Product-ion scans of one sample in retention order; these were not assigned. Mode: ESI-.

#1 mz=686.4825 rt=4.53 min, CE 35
508.325 999
640.419 859
480.293 578
445.491 437
107.133 417
462.284 415
577.812 405
461.536 402

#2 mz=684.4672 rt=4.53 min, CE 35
506.320 999
638.417 971
112.985 673
505.319 342
418.882 285
84.879 279
113.049 239
118.955 220

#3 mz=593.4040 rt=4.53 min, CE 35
525.278 999
228.974 989
465.227 899
237.862 874
261.900 871
280.758 866
162.130 826

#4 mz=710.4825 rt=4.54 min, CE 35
137.156 999
643.469 893
508.311 890
233.800 849
342.975 766

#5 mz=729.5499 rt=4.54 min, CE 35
500.000 999
479.253 980
361.713 887
558.440 880
251.942 870
627.255 866
250.250 836
231.805 835
126.107 826

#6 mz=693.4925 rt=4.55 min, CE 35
279.231 999
629.517 393
585.561 382
677.655 369
174.913 353
160.833 345
190.144 333
378.015 321
471.897 309
328.043 306

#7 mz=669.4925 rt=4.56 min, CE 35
255.232 999
294.697 662
441.382 639
601.874 636
306.157 610
259.010 594
647.663 590
129.125 575
372.965 572
336.690 550
199.118 535
247.742 523
89.905 515

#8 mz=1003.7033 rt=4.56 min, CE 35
296.136 999
702.400 998
286.928 984
474.789 967
697.954 962
288.901 908
653.022 900
281.247 899
164.176 747
135.869 722
152.100 701
142.118 629

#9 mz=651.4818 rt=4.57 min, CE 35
174.955 999
301.043 985
481.815 920
124.835 851
191.786 843
119.144 805
215.005 795
242.006 789

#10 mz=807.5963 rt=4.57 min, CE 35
158.975 999
100.933 939
115.920 605
761.419 556
295.226 553
807.600 474
511.365 461
111.081 408
281.247 340
629.328 324
768.569 272
629.520 257
789.580 249
255.232 244
137.096 204
628.523 193
199.047 186
155.862 149
178.982 148
128.928 123

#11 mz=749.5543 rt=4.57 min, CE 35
749.554 999
255.231 235
283.264 154
487.404 148
97.065 130
299.885 121
272.760 119
278.235 118
331.220 114
209.149 114
157.100 111
125.096 107
134.944 97
135.161 93
106.142 75
108.143 75

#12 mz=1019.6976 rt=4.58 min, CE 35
555.921 999
731.454 937
478.116 890
632.298 888
178.865 817
151.065 807
131.984 644
116.128 626
107.115 601

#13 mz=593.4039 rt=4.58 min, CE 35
518.974 999
424.154 918
192.130 915
172.962 905
250.263 890
111.945 796

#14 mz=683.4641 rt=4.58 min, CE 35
507.320 999
639.418 480
505.318 479
186.103 388
230.857 372
400.302 364
326.327 362
333.096 350

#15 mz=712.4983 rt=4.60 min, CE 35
248.736 999
207.760 894
370.135 861
233.056 835
226.928 828
462.080 804
97.852 749

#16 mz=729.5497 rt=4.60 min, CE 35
83.120 999
613.569 959
124.968 916
618.948 907
221.883 901
108.898 883

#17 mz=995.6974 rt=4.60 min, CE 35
255.232 999
209.208 804
771.030 745
287.924 744
599.310 713
987.533 711
376.203 697
134.098 568
216.183 527
167.110 515
117.981 450
98.937 397
108.013 378

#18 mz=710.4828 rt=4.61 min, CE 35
94.127 999
405.017 968
488.718 931
332.298 843

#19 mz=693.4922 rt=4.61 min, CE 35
279.231 999
293.211 493
283.107 420
647.535 413
647.335 406
473.351 380
501.511 371
407.700 369
317.877 364
260.927 318

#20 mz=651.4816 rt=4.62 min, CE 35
174.955 999
84.010 473
519.584 470
465.739 470
468.929 467
114.065 464
142.864 441
130.971 413

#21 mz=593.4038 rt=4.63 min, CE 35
488.519 999
585.950 928
434.836 859
413.162 798
451.098 764
124.915 758
286.020 754
205.961 721

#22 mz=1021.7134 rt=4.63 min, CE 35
295.226 999
281.247 741
293.210 729
243.944 643
188.238 626
418.144 620
316.871 616
579.532 612
658.650 586
299.169 520

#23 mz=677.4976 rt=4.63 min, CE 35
125.096 999
677.494 989
100.909 871
357.319 837
525.624 813
235.158 725

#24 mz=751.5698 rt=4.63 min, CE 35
751.568 999
97.065 232
255.232 184
297.242 137
471.330 113
187.060 78
125.096 71
680.287 70
236.729 65
287.736 64
156.000 62
258.955 62
254.222 57
147.024 52
110.104 39
102.937 34

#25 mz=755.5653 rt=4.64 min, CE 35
281.247 999
748.290 497
503.018 485
298.373 451
297.819 440
223.176 398
206.002 396
188.127 385
103.094 296
112.846 283
92.947 211

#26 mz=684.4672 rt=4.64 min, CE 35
508.324 999
640.422 707
296.744 339
313.665 292
420.754 292
314.363 287

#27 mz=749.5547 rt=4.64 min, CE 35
749.553 999
261.132 230
255.232 222
295.227 189
511.320 181
693.030 164
511.968 163
720.774 163
247.203 161
449.491 159
125.096 142
150.092 140
169.844 138
180.218 134
97.065 120
131.037 109

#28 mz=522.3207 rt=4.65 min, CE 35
173.411 999
173.401 839
107.650 271
112.985 229
125.560 229
87.719 202
83.248 190
371.246 189
87.319 185
424.012 183
109.611 166
101.487 161
72.706 147

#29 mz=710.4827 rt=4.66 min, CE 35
534.742 999
627.298 919
342.035 875
83.033 859
442.237 806
187.011 762

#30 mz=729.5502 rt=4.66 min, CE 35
544.872 999
255.232 896
183.844 833
149.933 811
396.460 775
168.880 761
384.106 735

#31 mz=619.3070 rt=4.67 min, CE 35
158.975 999
100.933 648
481.300 285
573.346 276
528.446 242
500.971 236

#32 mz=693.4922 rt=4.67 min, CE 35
647.528 999
281.249 788
629.522 595
265.808 555
426.782 521
461.852 520
198.893 517
95.966 514
194.041 509

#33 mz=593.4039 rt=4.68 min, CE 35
92.038 999
334.748 966
270.311 955
564.793 953
140.838 944
147.190 909
107.106 907
178.051 839

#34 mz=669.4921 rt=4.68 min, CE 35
357.067 999
554.260 981
150.811 960
561.327 930
498.749 892
292.023 877
152.900 857
425.444 846
381.018 842
382.699 799
227.914 768
367.863 710

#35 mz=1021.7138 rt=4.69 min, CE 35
295.226 999
281.246 966
293.211 740
646.570 651
506.218 611
425.378 604
328.902 576
223.995 543
220.788 541
132.981 504

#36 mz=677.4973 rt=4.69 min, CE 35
169.123 999
165.145 979
638.245 784
298.360 733

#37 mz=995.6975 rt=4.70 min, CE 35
643.038 999
376.251 967
255.231 849
686.408 816
239.243 755
609.935 748
331.282 690
158.974 641
98.930 391

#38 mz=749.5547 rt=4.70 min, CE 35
749.554 999
281.247 134
125.096 122
499.363 116
255.232 100
522.629 92
298.225 89
475.111 85
167.107 76
276.706 74
184.033 65
171.092 64
113.983 57
97.065 56
108.090 45

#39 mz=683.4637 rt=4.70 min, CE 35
505.319 999
637.416 541
192.010 117
314.281 115
258.322 113
461.688 111
277.125 102
112.878 99
424.142 97
131.150 93
277.956 91

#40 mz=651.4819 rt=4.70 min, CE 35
174.955 999
529.747 967
352.842 917
456.018 917
491.161 914
234.042 840
175.058 825
281.301 815
295.852 807
153.823 783
142.100 722

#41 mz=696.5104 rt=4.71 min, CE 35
659.247 999
512.390 936
251.106 926
98.891 893
114.913 852
279.044 813

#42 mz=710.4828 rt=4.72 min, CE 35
565.957 999
639.197 985
366.095 819
343.278 805
180.173 797

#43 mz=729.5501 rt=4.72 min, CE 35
197.138 999
82.003 964
195.085 905
373.833 879
260.127 823
526.901 782
125.138 759
391.190 748

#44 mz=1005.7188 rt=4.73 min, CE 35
966.062 999
278.248 871
190.807 828
195.060 731
129.090 625
106.104 608
100.125 518

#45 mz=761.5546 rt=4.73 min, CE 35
761.556 999
197.117 162
253.216 142
510.209 136
162.143 127
673.960 126
573.525 126
365.015 116
138.981 109
139.156 106
153.959 98
119.833 96
112.985 93
115.849 93
90.074 61

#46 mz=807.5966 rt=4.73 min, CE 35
158.975 999
295.226 747
100.933 721
281.247 634
111.081 479
761.421 428
761.618 324
511.359 316
115.920 275
173.081 274
255.231 264
628.518 229
709.939 222
125.097 221
453.103 216
188.026 216
596.605 215
231.240 215
247.117 209
187.097 204
462.406 200
521.373 197

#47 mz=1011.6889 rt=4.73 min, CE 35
255.232 999
388.332 548
667.522 547
461.076 540
631.468 529
667.453 520
359.961 494
270.965 482
571.305 481
190.087 451

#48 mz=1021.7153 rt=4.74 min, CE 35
293.211 999
295.225 642
799.410 622
574.066 579
498.798 574
577.560 564
281.247 546
406.258 532
546.869 525
326.057 520
407.663 518

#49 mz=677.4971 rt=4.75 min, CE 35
671.437 999
223.860 762
125.096 741
358.781 735
418.972 702
277.224 696
160.809 628
289.249 625
92.048 613
254.271 605

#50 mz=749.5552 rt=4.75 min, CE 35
749.554 999
167.107 168
125.097 112
514.469 97
373.158 89
627.990 88
236.001 87
150.104 80
167.870 70
129.959 65
88.109 41

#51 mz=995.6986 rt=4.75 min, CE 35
255.231 999
360.876 712
189.968 702
530.170 687
613.045 679
259.804 670
522.539 659
363.790 643
418.358 623
261.053 596
184.164 589
171.951 549
100.933 477
105.920 422
119.906 422

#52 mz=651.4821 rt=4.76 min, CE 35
174.955 999
256.898 858
388.113 828
201.244 639
126.077 625
115.117 581
136.174 541

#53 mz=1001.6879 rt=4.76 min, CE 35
597.186 999
649.419 976
597.247 909
432.075 878
691.574 861
345.004 830
167.074 758
190.961 707
107.873 433

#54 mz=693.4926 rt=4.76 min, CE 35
647.528 999
110.941 708
274.818 683
479.050 664
302.925 663
647.335 639
169.989 613
625.353 605
404.869 594

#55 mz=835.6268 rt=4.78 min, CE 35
835.625 999
789.597 297
297.241 204
759.448 142
284.888 123
259.783 106
139.983 95
108.909 79
122.892 75
92.867 65

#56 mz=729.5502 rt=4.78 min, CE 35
114.880 999
356.769 712
351.319 676
198.871 660
706.558 641
569.739 629
224.285 610
114.987 608
186.845 594
277.770 591

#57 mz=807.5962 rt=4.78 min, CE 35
281.247 999
125.096 667
629.521 630
295.226 572
111.081 534
173.081 431
298.244 411
511.363 402
100.933 334
187.096 318
158.975 275
761.421 272
526.381 253
542.379 244
375.327 224
649.594 223
283.257 218
761.621 212
525.340 210
530.295 206
740.313 199
115.920 196

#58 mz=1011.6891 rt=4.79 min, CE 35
724.040 999
281.841 948
297.298 934
255.231 925
430.897 897
112.989 546

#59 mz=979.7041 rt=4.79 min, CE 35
939.977 999
511.679 981
255.232 961
199.908 952
212.252 929
213.786 815
380.685 785
282.763 747
127.044 638
102.956 622
147.931 601
112.088 521
108.856 516

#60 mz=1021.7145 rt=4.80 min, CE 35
293.211 999
295.227 792
540.025 411
823.927 405
245.109 345
221.867 323
180.020 314
146.999 299
143.140 298
129.108 261
108.975 214

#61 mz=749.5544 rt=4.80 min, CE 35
749.554 999
125.096 127
665.491 121
475.879 118
703.931 118
534.184 115
594.935 112
533.440 101
554.198 99
498.097 96
154.164 85
141.046 73
125.150 72
86.066 55
94.110 53

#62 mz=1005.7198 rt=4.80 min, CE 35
787.068 999
295.226 989
924.807 938
305.695 890
281.248 832
270.214 823
726.755 793
634.781 781
211.100 724
326.118 673
210.756 667
134.841 618
111.909 616
124.840 541

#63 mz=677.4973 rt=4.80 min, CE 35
530.549 999
454.019 962
651.923 939
489.599 921
555.364 852

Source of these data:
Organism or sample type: Homo sapiens
Acquired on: Obitrap ID-X Tribrid
Run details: clinical group: deceased body donor; material: tibial bone; time: 2-10 days (fresh, pre-placement); decomposition stage: Fresh; method: HILIC, negative ESI, metabolomics
Dataset: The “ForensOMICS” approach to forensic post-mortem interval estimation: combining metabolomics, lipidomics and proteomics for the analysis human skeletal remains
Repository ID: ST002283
